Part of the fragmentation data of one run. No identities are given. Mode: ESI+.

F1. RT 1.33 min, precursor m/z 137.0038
97.995 420
98.987 49
99.015 76
100.935 46
106.925 42
107.000 999
107.024 48
114.984 65
115.943 53
116.006 704
116.149 38
116.969 57
117.002 56
119.918 46
121.087 54
123.991 103
124.020 58
125.011 109
126.011 58
126.034 60
126.970 40
134.942 97
134.976 38
137.004 49

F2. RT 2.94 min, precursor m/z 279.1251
101.009 51
103.070 51
110.107 54
133.103 53
143.004 60
147.084 63
149.194 55
179.085 83
179.103 77
191.057 58
193.116 65
199.086 59
202.096 63
204.110 51
211.062 53
217.125 72
218.099 57
222.062 53
229.086 51
233.071 73
235.092 90
240.137 52
241.073 105
243.064 61
249.073 55
251.089 60
251.164 52
252.923 60
256.186 56
259.077 98
261.108 119
261.147 54
277.107 216
277.144 147
277.180 52
279.122 999

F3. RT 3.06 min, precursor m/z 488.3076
109.103 233
135.077 210
138.091 210
175.154 210
176.989 201
184.062 290
185.055 266
187.088 229
193.124 201
205.075 303
212.979 205
212.999 220
223.140 252
225.166 220
245.156 210
255.173 229
257.161 224
261.105 210
263.133 252
277.122 215
321.157 243
344.683 224
347.126 205
368.008 317
369.128 210
413.264 691
414.269 317
430.311 233
449.217 205
452.272 290
461.218 220
470.286 999
470.337 220
471.301 285
485.216 210
485.786 299

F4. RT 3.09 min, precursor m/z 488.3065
184.890 454
189.024 363
191.134 355
193.120 355
198.081 363
210.139 405
211.061 388
212.054 363
223.141 363
231.097 479
256.071 355
263.117 396
265.093 363
265.177 429
274.083 438
281.186 372
287.162 421
310.149 363
319.244 363
347.160 380
349.103 438
352.173 355
399.113 372
409.966 363
411.124 380
411.171 355
412.291 405
413.262 999
422.011 388
429.328 355
469.691 438
470.285 917
471.281 537
473.152 495
485.215 644
486.120 380

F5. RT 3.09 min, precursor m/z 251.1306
119.086 582
133.104 523
137.092 488
151.040 547
156.034 582
161.061 678
161.097 547
162.975 666
167.088 488
168.801 654
171.148 618
173.040 535
173.129 999
175.051 654
177.074 547
183.065 594
183.852 571
184.049 654
187.110 547
194.065 642
196.175 559
198.018 606
201.821 606
203.099 547
208.100 559
210.044 559
215.085 535
217.051 488
223.107 618
229.047 535
232.082 559
233.151 511
235.136 773
243.070 523
249.112 856
249.143 999

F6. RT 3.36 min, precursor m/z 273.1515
60.085 105
68.086 101
84.963 114
109.065 160
137.058 110
138.038 110
149.089 110
151.025 114
154.989 108
158.073 108
160.811 108
176.077 129
194.128 108
195.145 110
201.126 103
202.863 116
203.102 316
208.004 105
211.903 105
217.124 169
223.118 118
231.135 167
232.917 110
233.156 146
234.095 120
234.951 196
235.117 110
239.099 114
240.087 217
241.124 122
246.036 112
251.082 108
253.147 133
262.129 105
271.132 181
271.189 999

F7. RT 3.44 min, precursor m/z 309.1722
101.001 30
109.062 34
124.995 32
137.060 35
149.099 34
159.905 35
161.090 30
166.952 35
167.130 32
171.119 31
177.167 29
187.146 32
191.106 44
197.099 31
210.100 65
215.079 31
215.145 66
217.051 35
224.066 34
229.131 35
231.064 34
233.119 46
241.212 34
247.126 35
251.108 32
251.203 31
263.125 37
266.091 30
269.091 31
275.103 37
276.104 32
277.130 35
287.133 30
288.142 38
307.154 460
309.168 999

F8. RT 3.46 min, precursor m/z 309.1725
101.002 28
143.078 32
146.072 32
159.025 29
174.991 33
179.074 49
179.117 36
181.019 32
195.067 33
205.169 33
209.114 52
211.119 31
220.041 28
229.118 41
232.085 28
233.118 33
233.160 46
242.150 31
247.139 71
251.108 30
257.098 31
262.110 29
263.103 34
263.137 36
267.096 29
267.121 43
268.174 34
270.052 29
271.129 31
275.126 32
275.264 29
277.939 33
286.728 34
307.153 444
307.193 105
309.169 999

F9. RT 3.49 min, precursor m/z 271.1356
107.086 300
109.074 169
133.102 173
147.125 173
151.118 166
158.050 187
174.996 184
187.146 176
193.123 173
196.052 180
196.130 229
197.046 198
204.084 173
204.989 187
210.067 205
213.115 307
219.064 173
223.137 184
223.166 236
238.094 187
239.116 173
248.886 166
255.144 279
255.177 236
256.023 205
256.938 201
257.165 215
263.165 208
265.012 187
269.115 999
269.138 251
269.164 339
269.205 226

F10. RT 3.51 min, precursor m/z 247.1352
95.047 189
101.003 182
109.103 280
119.087 242
127.972 224
135.063 175
146.028 200
147.119 291
147.957 179
147.983 291
159.080 284
159.120 179
163.150 193
168.992 224
172.169 182
175.001 182
175.088 182
176.082 203
180.984 347
184.136 193
187.075 217
196.055 189
203.107 806
204.104 428
204.927 182
205.035 179
207.101 182
207.139 350
213.133 179
215.078 217
225.028 193
229.237 189
231.137 238
244.111 182
245.078 999
245.115 725

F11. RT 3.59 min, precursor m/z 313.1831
95.086 306
99.082 295
122.074 283
126.971 306
132.045 277
134.945 271
139.075 468
148.128 271
163.079 329
189.046 358
195.147 323
201.897 341
208.047 289
220.081 329
222.076 306
224.977 329
225.064 295
229.065 289
231.092 306
232.922 335
233.149 699
235.081 277
235.130 595
236.122 479
237.105 289
239.135 404
243.095 364
245.080 999
246.083 300
252.117 277
253.114 277
276.133 283
297.185 335
311.128 566
311.159 537
311.211 347

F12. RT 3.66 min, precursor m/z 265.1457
82.003 500
103.961 459
109.059 459
111.114 403
117.084 427
121.102 379
136.055 363
137.096 411
139.111 419
145.101 403
149.099 403
177.151 443
179.111 403
187.083 395
188.135 419
189.105 419
200.035 387
202.991 419
217.080 379
217.987 387
218.973 395
219.104 927
219.133 612
227.096 387
231.082 443
231.975 403
233.053 387
235.078 395
239.074 419
239.955 395
244.973 379
245.088 379
245.116 371
247.137 395
263.125 999
263.155 991

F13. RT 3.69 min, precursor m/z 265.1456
95.084 254
108.018 293
134.977 282
137.064 271
143.018 293
145.032 322
145.099 310
154.962 327
158.964 299
171.053 384
173.071 282
174.009 299
175.143 542
180.981 271
191.070 271
201.123 299
203.002 288
203.135 276
207.063 265
207.115 350
214.084 271
217.078 327
218.946 310
219.101 260
233.095 282
242.043 288
245.157 276
249.099 260
255.084 276
263.068 587
263.125 999
263.158 451
263.202 271

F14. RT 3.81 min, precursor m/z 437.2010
103.074 721
128.958 666
153.053 680
154.098 611
171.100 804
174.204 666
199.153 694
232.941 666
239.170 652
244.105 707
245.088 680
280.100 832
281.940 999
282.913 707
305.133 777
313.168 596
327.041 707
330.126 832
330.187 611
339.016 596
340.869 749
347.156 652
370.905 832
372.847 611
372.936 611
376.975 611
379.173 596
382.093 874
391.842 611
393.173 611
396.842 666
399.336 611
410.857 611
411.031 777
425.370 611
435.202 929

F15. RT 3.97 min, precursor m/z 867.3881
203.068 62
244.105 78
301.251 84
321.803 76
331.273 70
360.061 60
385.212 79
388.752 74
423.300 60
437.192 215
438.197 113
449.184 71
450.125 76
453.001 68
453.168 999
454.172 314
455.168 159
455.207 79
466.887 78
468.887 70
471.258 73
486.177 66
531.238 71
533.252 89
534.259 87
548.269 66
558.697 81
592.275 110
593.273 266
594.260 81
594.312 62
627.779 66
638.160 84
689.781 73
771.677 73
788.164 94

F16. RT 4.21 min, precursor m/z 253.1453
62.930 352
98.041 385
101.101 491
104.059 360
107.085 377
120.086 393
121.107 352
133.072 401
140.058 516
156.071 450
160.922 450
172.037 467
173.063 434
176.053 450
182.973 393
191.148 385
194.070 360
195.084 409
199.088 450
199.917 360
200.097 450
203.147 360
208.004 368
209.149 368
210.105 377
211.108 622
213.927 409
218.952 360
230.931 458
233.016 360
234.943 360
237.136 426
237.194 458
242.096 393
251.115 549
251.162 999

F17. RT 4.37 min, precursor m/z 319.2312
109.099 458
110.105 489
149.065 683
155.086 632
161.096 693
162.975 530
178.125 520
179.109 469
180.986 632
185.131 550
189.059 581
197.071 571
203.788 489
204.144 550
205.083 571
207.112 520
209.110 500
225.085 520
226.958 540
232.118 540
239.130 530
244.142 489
247.174 663
250.102 479
255.899 520
262.013 469
263.947 489
269.107 520
270.906 469
278.915 500
299.199 601
308.329 530
310.780 540
312.917 550
313.048 489
317.171 999

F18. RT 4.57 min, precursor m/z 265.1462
123.121 275
130.079 292
134.982 292
140.033 238
141.083 308
145.104 265
149.051 248
151.079 232
151.118 238
155.054 319
158.869 292
161.137 227
180.949 232
183.876 248
186.077 265
187.004 243
187.146 248
189.090 319
190.972 254
191.142 227
191.958 362
192.109 238
195.117 243
199.878 265
201.101 308
206.128 248
207.069 275
218.936 232
219.094 999
220.102 416
229.095 329
241.091 254
247.164 443
262.952 286
263.123 707
263.170 297

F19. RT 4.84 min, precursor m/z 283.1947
111.083 120
125.059 65
133.070 93
135.081 107
137.096 106
138.099 83
143.991 66
150.896 65
166.045 69
166.872 75
180.147 66
191.093 65
193.134 77
193.159 110
194.864 69
195.138 999
199.148 72
201.124 107
203.106 118
208.122 68
209.119 66
212.095 94
216.934 80
230.961 65
233.260 66
233.892 68
236.894 70
237.149 134
239.133 73
252.099 76
267.943 66
269.917 72
277.120 70
281.136 138
281.170 96
281.210 141

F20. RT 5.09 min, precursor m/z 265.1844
130.081 40
131.064 33
136.088 34
140.144 39
151.155 47
156.896 40
164.899 49
169.164 34
178.132 32
180.949 38
181.087 63
186.102 38
188.008 39
196.044 41
198.970 39
200.070 38
208.139 33
214.968 32
215.123 44
219.094 34
222.130 34
229.180 36
231.846 36
233.117 37
237.148 216
238.148 48
241.930 35
244.930 66
247.200 33
248.120 47
255.110 49
256.106 43
256.887 34
263.125 116
263.201 112
265.181 999

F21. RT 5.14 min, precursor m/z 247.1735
93.093 33
111.079 47
118.952 40
121.100 40
123.117 37
131.083 33
134.066 38
135.052 112
144.120 34
145.102 55
146.108 33
149.138 34
161.133 41
164.112 40
174.039 35
177.090 47
177.164 60
178.056 36
179.112 42
185.129 53
187.150 58
189.127 33
195.087 41
205.155 34
209.079 41
211.099 37
212.147 39
215.094 51
223.051 46
224.924 40
233.743 37
235.099 42
237.090 41
239.977 34
245.161 39
247.170 999

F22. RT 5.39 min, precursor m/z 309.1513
100.997 394
109.065 462
133.099 369
137.062 327
165.023 420
166.130 378
169.194 352
175.146 386
181.069 436
184.114 344
186.148 386
193.126 386
202.045 378
202.127 327
209.124 411
210.116 361
213.119 470
215.032 386
219.903 336
220.037 445
229.065 428
229.961 403
231.133 369
233.154 344
246.895 386
250.111 369
261.186 369
262.871 453
269.146 890
288.925 344
294.921 504
299.891 336
305.028 428
307.101 697
307.185 999
307.227 738

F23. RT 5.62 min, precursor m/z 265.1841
107.079 61
122.110 112
123.115 64
130.092 69
131.089 80
157.123 73
159.057 79
162.119 82
162.937 73
170.109 69
181.104 85
183.922 75
184.030 70
187.051 69
190.165 66
204.070 80
211.006 85
212.152 93
218.155 67
218.940 67
220.989 63
221.925 75
222.008 63
222.128 69
225.032 63
237.148 361
238.152 120
239.164 72
242.100 69
244.939 69
262.113 69
263.125 218
263.159 131
263.202 86
263.243 114
265.181 999

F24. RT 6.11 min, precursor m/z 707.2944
149.095 65
175.146 60
201.166 67
226.956 53
235.127 56
235.158 58
243.102 113
244.100 53
267.106 64
279.125 58
299.206 65
303.172 61
315.161 56
319.185 60
347.034 69
347.220 61
361.203 76
365.064 61
365.134 999
366.141 425
367.147 182
375.130 60
407.882 54
418.873 58
469.290 61
537.252 68
560.289 71
563.989 61
574.493 71
583.795 56
589.769 58
640.949 83
649.970 91
650.737 69
691.367 58
705.397 54

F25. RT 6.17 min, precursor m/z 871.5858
126.067 74
161.115 69
245.154 69
258.920 73
297.189 73
301.172 69
313.175 74
367.227 63
375.196 63
376.203 70
381.242 67
419.184 67
441.289 72
456.138 63
533.262 212
544.399 70
556.277 69
588.720 67
592.267 126
593.275 546
594.282 114
595.316 66
596.264 73
631.461 69
640.274 73
657.288 70
699.677 63
722.258 69
733.756 66
736.773 66
758.197 65
765.718 67
770.208 73
808.341 77
817.689 70
871.577 999

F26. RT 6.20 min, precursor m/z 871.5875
165.131 127
175.107 138
240.057 146
249.193 119
301.192 121
312.097 119
326.116 138
349.205 210
356.940 130
362.436 121
399.977 121
406.243 119
480.248 135
487.930 144
496.780 130
509.837 124
527.250 152
533.259 201
534.252 232
545.276 124
551.297 196
559.972 141
575.270 121
580.730 141
592.260 293
593.276 999
594.282 395
595.288 185
626.692 121
658.793 138
699.901 138
769.521 149
779.270 121
786.761 146
787.129 163
826.201 138

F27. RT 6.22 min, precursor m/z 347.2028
91.057 523
123.114 409
123.844 437
135.040 400
145.104 514
146.120 495
160.952 419
164.076 514
177.042 419
177.100 514
187.993 409
193.092 409
207.143 542
214.912 590
242.065 419
243.089 533
245.106 542
255.090 542
272.227 523
273.134 419
279.260 466
287.924 457
288.174 580
299.136 419
305.173 485
309.203 419
311.239 419
316.193 561
317.025 437
320.903 999
322.134 552
327.175 495
328.142 447
336.918 437
345.166 485
345.245 514

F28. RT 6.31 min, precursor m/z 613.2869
60.921 21
299.200 23
301.141 298
302.145 108
335.126 999
336.129 254
337.128 50
540.806 20
611.350 34

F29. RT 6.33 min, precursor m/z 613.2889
279.056 25
301.141 275
302.141 48
335.125 999
336.131 275
337.133 36

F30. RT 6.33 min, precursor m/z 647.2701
165.822 23
266.076 24
279.068 22
301.140 117
311.883 20
335.126 999
336.129 260
336.182 22
337.133 40
338.144 22
339.177 22
369.242 22

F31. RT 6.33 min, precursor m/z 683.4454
178.061 55
199.071 59
202.028 72
215.146 59
218.087 58
220.936 56
223.116 58
226.950 53
229.120 86
263.116 62
288.185 58
294.931 63
299.171 88
301.148 158
335.127 999
336.123 151
337.168 59
367.212 73
367.250 65
370.235 56
371.252 69
373.205 63
380.294 62
382.152 56
405.245 107
471.189 55
477.061 59
524.949 58
556.741 60
597.306 56
613.144 63
616.258 63
631.700 83
635.357 60
653.745 62
680.302 78

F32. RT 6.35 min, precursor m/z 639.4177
132.091 684
143.083 557
157.100 568
157.867 431
158.962 473
173.087 431
175.030 452
239.182 505
252.909 463
288.929 410
300.112 421
301.144 999
302.142 547
310.241 463
315.186 515
323.197 473
335.127 515
350.830 442
359.181 452
359.208 452
360.126 473
361.233 442
361.263 631
365.128 505
365.146 736
366.131 620
376.315 421
436.244 484
438.863 463
528.842 421
555.704 431
592.643 484
611.824 442
636.306 431
636.432 421
637.321 547

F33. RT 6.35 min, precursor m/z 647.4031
139.144 41
158.969 24
165.131 26
189.128 29
192.066 29
192.201 31
208.234 28
217.098 25
217.148 29
237.118 28
263.129 28
269.741 35
301.141 999
301.376 35
302.145 210
303.150 27
308.077 41
310.104 31
329.139 25
335.124 214
336.128 44
347.064 26
366.137 31
367.141 43
369.156 24
369.243 57
370.136 26
370.243 41
438.271 37
477.109 24
497.287 29
507.866 26
561.373 28
585.214 26
598.818 25
609.237 24

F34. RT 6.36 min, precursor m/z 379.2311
136.046 49
147.089 63
155.173 71
156.998 54
171.035 60
175.956 49
177.130 51
193.057 54
199.113 45
217.045 51
229.120 69
241.125 49
248.089 60
260.881 53
266.112 63
297.058 46
301.140 999
302.043 69
302.147 405
303.054 50
308.095 63
313.118 47
320.861 54
329.869 69
337.095 55
341.202 47
347.149 68
349.180 56
359.238 49
359.876 46
360.257 47
369.247 49
376.898 65
377.176 50
377.202 49

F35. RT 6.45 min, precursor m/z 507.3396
88.967 352
109.107 422
123.042 401
142.068 331
155.071 373
165.098 366
171.056 331
199.102 317
200.103 324
211.098 317
231.073 387
232.091 324
233.110 324
251.110 324
262.103 472
295.138 352
301.135 732
310.699 331
329.099 408
354.125 345
366.453 408
371.169 436
372.305 408
373.189 324
373.835 331
376.171 345
401.858 401
409.164 373
418.013 408
429.852 338
430.827 324
445.193 324
466.263 394
481.208 352
502.350 352
505.267 999

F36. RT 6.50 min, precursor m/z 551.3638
90.975 290
109.059 296
138.136 303
149.065 316
188.081 342
199.093 290
207.103 316
210.127 451
220.929 329
221.112 477
235.126 451
259.115 309
273.154 329
277.172 522
277.198 309
288.932 290
301.138 999
302.156 303
318.945 380
336.159 303
341.001 309
353.170 528
380.204 303
385.160 367
441.212 322
446.163 329
449.723 322
450.289 316
454.883 367
459.407 329
467.225 322
495.436 361
518.991 342
549.100 367
549.245 522
549.282 818

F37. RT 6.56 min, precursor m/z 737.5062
103.080 99
132.989 78
145.099 104
159.047 93
215.067 108
216.061 95
222.112 78
224.104 91
254.075 80
265.141 82
271.135 102
301.137 97
315.185 80
320.081 91
320.152 80
339.291 87
351.102 102
356.985 87
399.205 95
414.282 115
419.247 99
427.215 121
461.299 99
511.271 95
516.790 97
537.938 125
541.267 112
630.685 80
661.713 108
667.224 104
676.769 117
691.905 106
693.073 89
735.463 104
735.502 80
737.501 999

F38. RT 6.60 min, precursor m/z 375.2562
97.931 55
130.079 56
143.002 47
173.098 56
175.151 55
183.038 57
204.941 53
221.999 49
223.143 60
247.127 55
248.108 75
256.798 47
258.130 64
261.122 48
262.142 48
263.200 68
269.166 52
278.151 60
288.912 61
289.064 79
301.136 48
301.199 49
301.794 52
311.118 47
312.143 57
331.882 75
346.682 67
352.928 53
365.767 47
373.155 63
373.263 48
375.251 999

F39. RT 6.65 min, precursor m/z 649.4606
96.088 452
151.106 464
157.070 571
167.147 500
191.104 452
248.186 488
252.130 476
277.136 464
277.212 488
280.243 464
288.928 512
292.138 523
297.065 571
301.149 821
302.140 512
319.159 452
323.816 535
327.235 535
329.215 452
344.210 452
352.281 488
353.223 512
369.121 464
371.150 476
375.253 999
388.834 488
399.217 607
425.267 464
455.075 476
477.331 476
478.841 523
550.279 583
565.212 512
565.279 500
587.344 512
647.459 928

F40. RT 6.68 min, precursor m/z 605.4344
135.056 300
145.114 375
171.123 375
173.087 399
209.131 333
213.186 350
250.181 333
297.250 341
301.141 999
328.235 375
331.230 533
338.225 391
347.200 308
383.183 350
395.250 350
403.032 500
411.176 308
434.939 300
465.155 325
489.241 358
493.759 333
497.220 291
507.041 391
565.288 300
574.325 325
602.407 350
603.252 250
603.322 208
603.399 425

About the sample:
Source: Cyanobacteria
MS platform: maXis
Preparation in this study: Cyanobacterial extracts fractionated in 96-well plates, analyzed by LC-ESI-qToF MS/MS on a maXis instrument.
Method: LC-ESI-qToF MS/MS, maXis
Dataset: Cyanobacteria
Accession: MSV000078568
